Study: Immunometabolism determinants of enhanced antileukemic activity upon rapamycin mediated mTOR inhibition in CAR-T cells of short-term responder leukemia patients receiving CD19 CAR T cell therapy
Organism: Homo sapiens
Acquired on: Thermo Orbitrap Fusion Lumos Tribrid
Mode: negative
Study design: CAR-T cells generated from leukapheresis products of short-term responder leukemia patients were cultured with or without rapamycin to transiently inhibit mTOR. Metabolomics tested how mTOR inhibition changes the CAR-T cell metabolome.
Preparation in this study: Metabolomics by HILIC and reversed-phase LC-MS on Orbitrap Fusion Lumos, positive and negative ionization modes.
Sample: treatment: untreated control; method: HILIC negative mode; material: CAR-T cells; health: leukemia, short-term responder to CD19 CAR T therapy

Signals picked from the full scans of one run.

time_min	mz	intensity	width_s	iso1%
8.40	154.9474	9.9e4	29	-
8.40	237.9498	9.1e4	29	-
8.40	174.9539	8.0e4	29	-
8.40	314.9300	7.3e4	21	-
8.40	273.8831	4.5e4	21	-
8.41	262.0867	4.5e5	12	10
8.41	235.9536	3.8e5	28	-
8.41	272.8832	2.2e5	20	-
8.41	313.9311	2.0e5	21	-
8.41	241.0847	8.2e4	4	-
8.41	119.9470	7.5e4	23	-
8.42	235.0758	2.2e5	41	-
8.42	196.9944	1.6e5	156	-
8.42	234.9209	4.9e4	29	-
8.42	292.8915	4.6e4	23	-
8.43	172.9579	4.4e5	29	-
8.43	96.9763	1.5e5	34	-
8.43	236.9530	1.1e5	27	-
8.43	156.9975	8.6e4	32	-
8.43	127.0013	4.6e4	43	-
8.44	286.9509	4.2e4	24	-
8.45	166.0179	2.1e5	14	8
8.45	232.9790	5.6e4	27	-
8.45	173.9575	5.5e4	28	-
8.45	228.0837	4.5e4	4	-
8.46	222.1347	4.3e5	4	10
8.46	255.0471	4.1e4	16	-
8.48	480.3101	4.8e4	5	-
8.48	112.9900	4.4e4	26	-
8.49	100.9336	1.3e5	19	-
8.49	98.9720	7.4e4	27	-
8.50	178.0510	2.8e5	4	11
8.50	265.0500	7.2e4	16	-
8.50	144.9235	5.4e4	19	-
8.51	129.9968	7.4e4	7	-
8.51	115.9207	7.1e4	21	-
8.53	119.0350	5.9e5	9	-
8.53	140.9863	5.8e4	4	-
8.53	759.5192	5.6e4	4	53
8.54	134.8946	4.6e5	4	-
8.54	194.9059	2.5e5	27	-
8.54	118.9269	7.7e4	31	-
8.54	788.5457	6.2e4	5	46
8.55	208.9346	5.9e5	4	-
8.55	210.9313	2.7e5	15	-
8.55	286.9120	1.9e5	3	-
8.55	288.9088	9.5e4	3	-
8.55	250.9816	9.3e4	14	-
8.55	175.0183	5.3e4	9	-
8.55	216.8537	4.6e4	4	-
8.56	119.9470	1.3e5	3	-
8.56	192.9586	7.3e4	4	-
8.56	97.9651	8.0e4	3	-
8.56	250.0480	7.9e4	2	-
8.56	171.8887	6.4e4	2	-
8.57	132.9003	5.5e5	4	-
8.57	155.8657	5.2e5	3	-
8.57	94.9251	4.5e5	3	-
8.57	170.8333	4.2e5	4	-
8.57	137.8918	3.6e5	5	6
8.57	144.8697	3.0e5	3	-
8.57	239.9055	2.8e5	3	10
8.57	168.8362	2.6e5	5	-
8.57	160.9356	2.3e5	5	-
8.57	162.8425	2.2e5	3	-
8.57	172.8306	2.2e5	4	-
8.57	190.0544	2.1e5	4	7
8.57	303.0503	1.4e5	4	-
8.57	173.0042	1.4e5	9	-
8.57	169.8341	1.4e5	7	-
8.57	191.0198	1.3e5	3	-
8.57	108.9020	1.2e5	3	-
8.57	167.8367	1.2e5	7	-
8.57	275.0360	1.1e5	3	-
8.57	195.0449	1.1e5	3	-
8.57	319.0559	1.0e5	2	-
8.57	166.8355	1.0e5	3	-
8.57	154.8688	9.3e4	3	-
8.57	317.0589	8.6e4	2	-
8.57	138.8900	8.2e4	4	-
8.57	188.0354	8.0e4	2	-
8.57	371.1048	7.7e4	3	-
8.57	157.8628	7.6e4	3	-
8.57	174.8286	7.5e4	5	-
8.57	228.0280	7.3e4	4	-
8.57	110.8991	7.0e4	3	-
8.57	329.1526	6.8e4	4	-
8.57	182.9301	6.6e4	2	-
8.57	156.8659	6.3e4	3	-
8.57	485.0921	5.5e4	4	-
8.57	198.0175	5.3e4	4	-
8.57	238.9129	5.3e4	8	-
8.57	170.0823	5.2e4	13	-
8.57	151.8742	5.0e4	2	-
8.57	305.0473	4.9e4	3	-
8.57	321.0530	4.5e4	2	-
8.57	224.0677	4.5e4	5	-
8.57	276.9781	4.2e4	2	-
8.57	398.1046	4.2e4	3	-
8.57	144.0455	4.2e4	2	-
